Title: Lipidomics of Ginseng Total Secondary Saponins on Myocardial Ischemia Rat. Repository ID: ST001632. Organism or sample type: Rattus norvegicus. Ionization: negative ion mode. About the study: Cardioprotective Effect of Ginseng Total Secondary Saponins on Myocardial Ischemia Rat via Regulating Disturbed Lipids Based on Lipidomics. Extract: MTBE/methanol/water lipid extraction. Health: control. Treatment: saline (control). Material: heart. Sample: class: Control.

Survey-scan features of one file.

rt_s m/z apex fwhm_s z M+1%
720 786.506 8.5e5 4 1 46
720 824.543 2.4e5 5 1 45
720 833.517 1.4e5 5 1 47
720 854.494 8.3e4 4 1 46
721 883.533 3.6e5 6 1 49
721 800.544 1.3e5 6 1 51
721 441.766 1.4e4 5 2 37
722 876.576 6.5e4 6 1 52
723 850.558 2.3e6 5 1 50
723 425.280 7.9e4 6 2 60
723 918.547 7.6e4 6 1 59
723 425.285 1.9e4 5 2 42
724 859.533 1.8e5 5 1 51
725 736.492 1.7e4 6 1 34
725 766.539 1.6e4 4 1 43
725 820.513 1.4e4 5 - -
725 769.502 1.4e4 6 - -
726 826.558 2.6e6 4 1 49
726 894.547 9.0e4 5 1 49
726 413.280 8.2e4 4 2 55
726 413.285 2.2e4 4 2 49
726 816.531 1.3e4 4 - -
727 812.544 5.0e4 5 1 45
727 788.524 3.7e4 5 1 45
728 745.502 2.2e5 5 1 40
728 712.492 1.8e4 7 1 34
729 850.558 2.3e6 5 1 52
729 425.781 4.4e4 5 - -
729 788.544 3.7e4 6 1 46
729 871.533 3.0e4 6 1 50
729 425.285 2.0e4 5 2 42
729 851.517 1.9e4 4 1 35
730 771.517 6.4e4 6 1 44
731 747.564 5.1e5 6 1 42
731 815.552 1.9e4 6 1 48
732 738.506 6.8e5 5 1 43
732 909.549 9.1e4 5 1 56
732 806.494 4.3e4 4 1 43
733 876.575 2.7e5 5 1 51
733 838.538 4.2e4 5 1 53
733 750.528 4.1e4 4 1 37
733 814.560 1.5e4 5 - -
734 834.528 3.3e5 5 1 58
734 773.580 4.8e4 4 1 48
734 830.494 4.7e4 5 1 47
735 762.506 1.5e6 5 1 44
735 776.544 9.7e4 5 1 38
735 740.492 1.4e4 8 1 42
736 911.566 2.7e4 5 1 62
737 885.548 2.9e6 6 1 49
737 442.774 8.9e4 6 2 62
737 894.547 4.9e4 6 1 52
737 442.780 2.4e4 4 2 39
737 766.539 1.5e4 6 1 42
737 953.537 1.4e4 5 1 40
738 826.558 2.3e6 6 1 45
738 413.280 8.3e4 6 2 56
738 413.285 2.0e4 6 - -
739 788.523 1.6e5 6 1 53
740 742.539 1.4e4 5 - -
741 802.558 2.4e6 6 1 43
741 852.574 3.5e5 8 1 52
741 861.549 3.0e5 7 1 51
741 401.280 9.0e4 6 2 45
741 870.547 2.9e4 7 1 47
741 401.284 1.7e4 4 2 34
741 426.287 1.3e4 7 2 50
742 747.517 5.8e5 6 1 42
742 836.544 1.8e4 7 - -
743 848.543 6.1e4 5 1 60
743 414.287 5.7e4 4 2 51
744 828.574 1.5e6 6 1 47
744 810.528 1.2e5 7 1 42
744 812.499 1.4e4 3 1 41
745 738.507 3.8e5 6 1 42
745 896.563 2.5e4 6 1 55
745 764.543 2.0e4 5 1 53
745 806.494 1.5e4 5 1 42
746 797.533 1.9e4 5 - -
747 776.522 8.5e4 6 1 48
747 786.528 7.0e4 5 1 48
748 764.522 8.0e5 6 1 44
748 714.506 7.4e5 4 1 41
748 773.532 2.2e5 5 1 41
748 887.566 4.5e4 6 1 63
748 790.559 3.6e4 5 1 52
748 782.494 3.0e4 4 1 48
748 832.510 2.1e4 5 1 52
749 840.575 1.7e5 5 1 50
749 748.530 3.8e4 4 1 49
750 740.522 1.1e6 5 1 41
750 899.565 1.3e4 6 1 42
751 878.589 1.5e6 5 1 49
751 439.295 5.4e4 5 2 49
751 812.580 3.0e4 6 1 51
752 816.575 2.2e5 5 1 46
752 824.544 4.2e4 6 1 42
752 946.578 3.3e4 5 1 69
752 808.510 3.2e4 6 1 46
752 803.195 2.1e4 4 1 55
752 766.540 2.0e4 6 1 64
753 812.544 5.2e4 5 1 56
753 788.499 2.7e4 5 1 45
753 836.544 2.5e4 6 1 59
753 778.536 1.7e4 5 1 44
753 838.595 1.6e4 5 1 48
753 842.591 1.4e4 5 1 41
754 752.523 6.3e4 6 1 41
754 846.547 4.2e4 5 1 47
754 934.646 1.9e4 3 1 40
754 814.515 1.5e4 6 1 54
754 913.581 1.5e4 5 1 43
755 778.558 1.2e6 4 1 39
755 775.596 3.3e5 4 1 40
755 858.526 3.5e4 7 1 43
755 800.543 2.3e4 5 1 43
755 750.544 1.3e4 5 - -
756 880.607 1.1e5 7 1 64
756 872.563 3.1e4 4 1 40
756 744.554 1.4e4 4 - -
757 804.574 2.1e6 5 1 41
757 728.523 1.9e4 8 - -
758 790.537 2.0e6 7 1 44
758 402.287 7.7e4 5 2 45
758 801.612 2.9e4 8 1 47
758 791.522 1.9e4 13 1 31
759 794.571 1.3e4 7 1 79
760 854.589 3.4e6 6 1 50
760 427.295 1.1e5 6 2 62
760 838.559 4.8e4 5 1 44
760 427.301 3.0e4 6 2 42
760 922.579 2.6e4 7 1 42
760 816.555 1.3e4 5 - -
761 415.796 3.3e4 6 2 44
761 582.510 3.0e4 6 1 43
762 863.565 1.7e4 5 1 63
763 830.589 4.2e6 5 1 48
763 415.295 1.4e5 6 2 60
763 415.300 3.5e4 5 2 46
763 770.570 1.9e4 5 1 37
763 831.630 1.4e4 5 1 19
763 831.637 1.4e4 6 1 26
764 898.578 6.4e4 5 1 53
764 832.575 1.5e4 7 - -
766 716.523 1.1e5 7 1 39
767 788.543 1.3e5 5 1 46
767 834.525 6.9e4 7 1 43
767 775.548 4.5e4 6 1 42
767 792.576 1.6e4 5 1 25
768 766.537 4.6e6 5 1 45
768 856.607 1.1e5 11 1 57
768 804.553 6.9e4 5 1 53
768 789.611 1.8e4 6 1 47
769 868.607 7.1e4 5 1 54
769 818.591 4.6e4 8 1 56
769 764.580 1.7e4 5 1 39
770 776.560 2.2e4 3 - -
771 742.537 3.6e6 5 1 43
772 792.553 7.2e5 5 1 47
772 810.525 8.8e4 7 1 44
772 790.596 2.9e4 6 1 40
772 752.559 2.4e4 9 1 37
773 768.554 2.6e5 5 1 45
773 844.606 1.9e5 6 1 50
773 882.622 1.5e5 9 1 51
773 815.627 3.2e4 6 1 51
773 860.541 2.2e4 5 1 49
773 816.530 2.0e4 6 - -
774 780.553 2.8e5 4 1 45
774 778.574 3.3e4 5 1 42
774 802.559 2.1e4 8 1 54
775 818.569 1.2e5 4 1 54
775 730.538 2.2e4 5 - -
776 806.590 4.0e5 4 1 47
776 962.678 1.2e5 5 1 64
776 874.577 1.9e4 4 - -
777 794.569 3.0e5 6 1 46
777 862.556 2.2e4 7 1 48
777 772.585 1.4e4 7 - -
778 832.604 2.8e6 7 1 44
778 900.593 1.1e5 7 1 55
778 877.214 4.0e4 4 1 61
778 416.308 2.6e4 7 - -
778 822.577 1.3e4 6 - -
779 416.303 1.1e5 7 2 51
779 756.554 6.4e4 8 1 42
779 401.813 2.6e4 6 2 37
780 803.626 6.0e5 7 1 49
780 858.621 2.2e5 7 1 47
780 871.614 4.5e4 6 1 58
780 988.693 2.1e4 6 1 55
780 1185.733 3.5e5 18 1 68
780 855.657 1.8e5 6 1 54
780 1185.687 7.1e4 12 1 76
781 829.642 3.2e5 6 1 47
781 897.628 1.6e4 5 1 55
782 610.540 1.3e5 5 1 39
782 718.538 5.1e4 4 1 45
782 592.363 2.3e4 11 2 61
782 864.486 1.5e4 20 - -
